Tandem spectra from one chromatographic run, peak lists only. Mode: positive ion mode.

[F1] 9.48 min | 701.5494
**minor** 185.074 / 226.949 / 698.455 / 701.556 / 125.000
**major** 184.071

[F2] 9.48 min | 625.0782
**minor** 539.997 / 625.076 / 558.007 / 477.982 / 455.985 / 475.986
**major** 622.020 / 623.024

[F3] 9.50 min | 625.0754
**minor** 539.998 / 625.075 / 558.008 / 477.980 / 393.964 / 475.988 / 455.981 / 415.969
**major** 622.020 / 623.024

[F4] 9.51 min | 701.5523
**minor** 185.076 / 226.951 / 698.478 / 312.297 / 124.998 / 701.552 / 262.252 / 311.288
**major** 184.071

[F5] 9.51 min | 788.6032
**minor** 185.075 / 788.604 / 605.540 / 785.495 / 146.980 / 124.999
**major** 184.072 / 786.530 / 787.031

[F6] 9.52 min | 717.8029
**minor** 714.481 / 540.466 / 715.409 / 375.222 / 124.999 / 664.453 / 377.226
**major** 717.799 / 184.073 / 715.500

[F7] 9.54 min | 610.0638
**minor** 608.458 / 283.258 / 104.106 / 607.370 / 608.388 / 380.241 / 255.230
**major** 610.066 / 184.071

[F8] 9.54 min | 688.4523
**minor** 563.383 / 373.202 / 407.234 / 309.278 / 313.265 / 184.072 / 375.207 / 669.103 / 685.757 / 685.367
**major** 688.451 / 685.455 / 686.465

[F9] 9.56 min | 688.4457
**minor** 184.071 / 563.372 / 685.352
**major** 688.450 / 685.451 / 686.449

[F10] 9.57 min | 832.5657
**minor** 772.481
**major** 184.072 / 832.569 / 146.980 / 649.505 / 773.498 / 830.553 / 650.508 / 774.500 / 771.481 / 648.498 / 86.096 / 647.490 / 627.525

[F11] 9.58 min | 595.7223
**minor** 184.071 / 252.877
**major** 595.724

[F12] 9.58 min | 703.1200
**minor** 185.073 / 226.949 / 124.997 / 701.469
**major** 184.071 / 703.124

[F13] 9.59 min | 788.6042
**minor** 185.075 / 788.603 / 605.541 / 785.514 / 649.511 / 146.981 / 125.000
**major** 184.072 / 786.528 / 787.031

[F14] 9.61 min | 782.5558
**minor** 721.465 / 597.477 / 86.095 / 578.514 / 575.496
**major** 184.071 / 146.980 / 782.555 / 723.483 / 599.490 / 577.509 / 780.538 / 724.484 / 600.496

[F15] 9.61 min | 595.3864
**minor** 595.302
**major** 595.725 / 595.389

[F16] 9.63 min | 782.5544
**minor** 721.467 / 600.497 / 578.515 / 86.095 / 722.469
**major** 184.071 / 146.980 / 782.552 / 723.481 / 599.493 / 577.511 / 780.539 / 724.485 / 597.473

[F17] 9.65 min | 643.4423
**minor** 333.198 / 641.588 / 640.568 / 389.228 / 640.413 / 641.474 / 641.407 / 335.220 / 311.291
**major** 643.444 / 283.257

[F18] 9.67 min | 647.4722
**minor** 335.214 / 537.368 / 336.214 / 313.273 / 392.241 / 226.950 / 645.750 / 538.365
**major** 647.473 / 644.420 / 644.755 / 644.085 / 645.083 / 645.452

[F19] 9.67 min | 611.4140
**minor** 184.072 / 283.257 / 609.462 / 104.105
**major** 611.413

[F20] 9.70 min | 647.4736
**minor** 645.453 / 335.216 / 645.408 / 645.358 / 391.236 / 391.203 / 644.165 / 336.216 / 645.756
**major** 647.470 / 644.419 / 644.753 / 644.086 / 645.088

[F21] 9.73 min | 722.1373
**minor** 577.515 / 540.469 / 719.492 / 185.074 / 664.457 / 665.462 / 719.548 / 578.504 / 541.464 / 146.982 / 311.288 / 718.514
**major** 184.071 / 722.135

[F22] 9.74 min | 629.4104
**minor** 627.895 / 627.445
**major** 629.410

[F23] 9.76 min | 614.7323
**minor** 612.412 / 347.920 / 612.926 / 255.225 / 611.869
**major** 614.734 / 611.915 / 611.411

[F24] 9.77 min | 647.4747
**minor** 644.422 / 335.215 / 644.086 / 644.754 / 391.239 / 645.086 / 336.219 / 392.243 / 645.440 / 313.273 / 164.918 / 314.269 / 611.394
**major** 647.474

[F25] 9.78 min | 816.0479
**minor** 814.543 / 146.980 / 812.506 / 761.469 / 813.516 / 637.469 / 812.590 / 759.441 / 207.997 / 628.522 / 185.073 / 629.534
**major** 816.049 / 184.072

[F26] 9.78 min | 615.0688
**minor** 275.156 / 611.417 / 612.420 / 613.142 / 283.259 / 612.911 / 563.375
**major** 615.068 / 613.436 / 611.910

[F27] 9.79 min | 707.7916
**minor** 528.467 / 705.490 / 652.455 / 704.775 / 226.943 / 705.455
**major** 707.794 / 184.071

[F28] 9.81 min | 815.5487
**minor** 813.525 / 146.981 / 207.994 / 812.503 / 761.459 / 185.074 / 812.595 / 752.525 / 637.468 / 628.528 / 782.550 / 627.517
**major** 815.549 / 184.071

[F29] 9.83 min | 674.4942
**minor** 671.473 / 391.240 / 672.479 / 339.288 / 336.218 / 392.242 / 283.259 / 313.292 / 573.403 / 672.421 / 311.293 / 184.071
**major** 674.492 / 335.215

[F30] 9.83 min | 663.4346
**minor** 661.454 / 660.401 / 252.867 / 226.950 / 184.070 / 312.294 / 320.864 / 264.264 / 405.224
**major** 283.259 / 311.290 / 663.429

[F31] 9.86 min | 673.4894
**minor** 671.476 / 335.214 / 284.263 / 283.259 / 311.290 / 312.294 / 670.618 / 391.237 / 313.298 / 285.267 / 392.243 / 336.218 / 669.618
**major** 673.490

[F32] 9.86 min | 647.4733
**minor** 335.215 / 333.199 / 391.243 / 644.086 / 389.225 / 644.423 / 313.271 / 334.205 / 644.759
**major** 645.458 / 647.473

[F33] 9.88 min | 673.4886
**minor** 335.214 / 312.293 / 391.239 / 283.259 / 284.263 / 311.291 / 670.614 / 313.295 / 336.216 / 285.268 / 339.281 / 359.214
**major** 673.489 / 671.472

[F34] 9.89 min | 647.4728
**minor** 389.224 / 333.199 / 313.268 / 335.215 / 391.238 / 334.202
**major** 645.459 / 647.472

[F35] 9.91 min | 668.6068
**minor** 285.267 / 313.297 / 226.947
**major** 311.290 / 283.259 / 668.606 / 312.294 / 284.262

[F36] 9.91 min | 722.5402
**minor** 184.071 / 578.509 / 719.452 / 720.499 / 185.073 / 579.513 / 719.979 / 542.491 / 720.440 / 483.295 / 146.985 / 409.248 / 655.470
**major** 722.541

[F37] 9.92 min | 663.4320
**minor** 661.446 / 660.411 / 660.475 / 226.949 / 312.286 / 158.963 / 283.194 / 252.871 / 622.861
**major** 311.290 / 283.259 / 663.433

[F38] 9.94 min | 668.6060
**minor** 333.196 / 313.297 / 226.946 / 389.225
**major** 283.259 / 311.290 / 668.608 / 312.293 / 284.262

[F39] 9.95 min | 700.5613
**minor** 312.296 / 282.274 / 520.500 / 698.555 / 265.266 / 698.479 / 698.121 / 252.263
**major** 264.265 / 184.072 / 311.290 / 697.489 / 700.567 / 226.948

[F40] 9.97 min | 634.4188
**minor** 631.395 / 631.900 / 632.167 / 631.652 / 631.455
**major** 634.418 / 226.949 / 158.961

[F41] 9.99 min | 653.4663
**minor** 317.204 / 283.258 / 311.292 / 373.231 / 651.434 / 297.275 / 649.770 / 650.092 / 226.948 / 318.207 / 634.409 / 398.355 / 158.963
**major** 653.465

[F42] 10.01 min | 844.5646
**minor** 789.481 / 663.486 / 842.566 / 841.556 / 787.474 / 665.501 / 780.546 / 824.562 / 185.075 / 679.450 / 819.861 / 186.124
**major** 844.570 / 184.070

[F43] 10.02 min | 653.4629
**minor** 297.276 / 650.099 / 650.437 / 651.429 / 634.415 / 312.288 / 284.261 / 634.081 / 373.230
**major** 653.464 / 283.259 / 311.295 / 317.205 / 226.948

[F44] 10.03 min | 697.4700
**minor** 309.274 / 226.946 / 694.617 / 184.070 / 695.466 / 310.275 / 679.182 / 695.619 / 265.265 / 490.299 / 417.236
**major** 311.290 / 312.293 / 264.264

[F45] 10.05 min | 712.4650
**minor** 528.471 / 652.452 / 573.476 / 664.453 / 311.286 / 216.921 / 645.451 / 574.476 / 466.850
**major** 712.465

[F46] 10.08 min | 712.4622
**minor** 373.191 / 652.462 / 528.458 / 552.328 / 529.461 / 664.448
**major** 712.465

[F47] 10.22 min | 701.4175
**minor** 698.982 / 362.927 / 682.788 / 311.290 / 359.213 / 699.773
**major** 701.416 / 226.951 / 699.504 / 184.070 / 697.795 / 158.964 / 698.123 / 698.471

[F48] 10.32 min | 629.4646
**minor** 373.227 / 558.470 / 226.948 / 318.206 / 158.960 / 559.484 / 374.237 / 627.498
**major** 629.465 / 317.204

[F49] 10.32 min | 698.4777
**minor** 312.295 / 696.779 / 629.467 / 184.072 / 359.212 / 682.688 / 158.962 / 90.977 / 696.527 / 311.245
**major** 698.476 / 311.291 / 696.637 / 226.948

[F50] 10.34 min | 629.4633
**minor** 373.229 / 226.949 / 558.474 / 158.961 / 559.479 / 318.214 / 218.922 / 179.141 / 252.876
**major** 629.464 / 317.201

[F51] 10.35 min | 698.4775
**minor** 696.784 / 184.071 / 359.215 / 415.245 / 629.464 / 313.294 / 310.284 / 695.351
**major** 698.476 / 311.289 / 226.947 / 696.641 / 312.293 / 158.963

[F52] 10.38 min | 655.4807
**minor** 653.424 / 283.260 / 653.757 / 373.229 / 318.208 / 226.949 / 311.290 / 638.654 / 158.960 / 398.361 / 269.244 / 320.866
**major** 655.480 / 317.206

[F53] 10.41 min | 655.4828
**minor** 317.205 / 653.768 / 283.260 / 216.920 / 226.949 / 653.433 / 158.963 / 318.212 / 311.291 / 297.275 / 312.289 / 373.226 / 129.986
**major** 655.482

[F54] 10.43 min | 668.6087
**minor** 226.948 / 158.964 / 90.975 / 313.295
**major** 283.260 / 311.290 / 668.610 / 312.295 / 284.263

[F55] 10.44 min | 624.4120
**minor** 539.998 / 624.416 / 477.981 / 558.009 / 475.985 / 393.963
**major** 622.019

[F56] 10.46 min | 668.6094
**minor** 158.963 / 90.974 / 129.987 / 491.366 / 313.294
**major** 311.291 / 283.260 / 668.606 / 226.948 / 284.262 / 312.293

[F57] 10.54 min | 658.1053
**minor** 317.207 / 216.920 / 226.953 / 311.288 / 655.577 / 283.258 / 656.430 / 373.223
**major** 658.103 / 655.479 / 656.486

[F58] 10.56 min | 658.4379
**minor** 656.488 / 216.921 / 283.256 / 321.235 / 226.947 / 319.220 / 90.975
**major** 658.438 / 655.479

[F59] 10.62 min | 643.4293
**minor** 641.459 / 129.986
**major** 643.426

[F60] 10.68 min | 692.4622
**minor** 216.918 / 352.895 / 265.961 / 158.965 / 218.918 / 129.987 / 184.070
**major** 692.463 / 226.949 / 311.291

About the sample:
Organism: Mus musculus
Mass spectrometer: impact
Preparation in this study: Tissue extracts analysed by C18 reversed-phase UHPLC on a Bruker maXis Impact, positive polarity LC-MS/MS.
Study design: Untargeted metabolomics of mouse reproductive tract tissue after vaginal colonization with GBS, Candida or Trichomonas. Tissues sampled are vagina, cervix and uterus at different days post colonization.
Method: C18 RP-UHPLC positive maXis Impact
Material: uterus
Treatment: Trichomonas colonization
Tags: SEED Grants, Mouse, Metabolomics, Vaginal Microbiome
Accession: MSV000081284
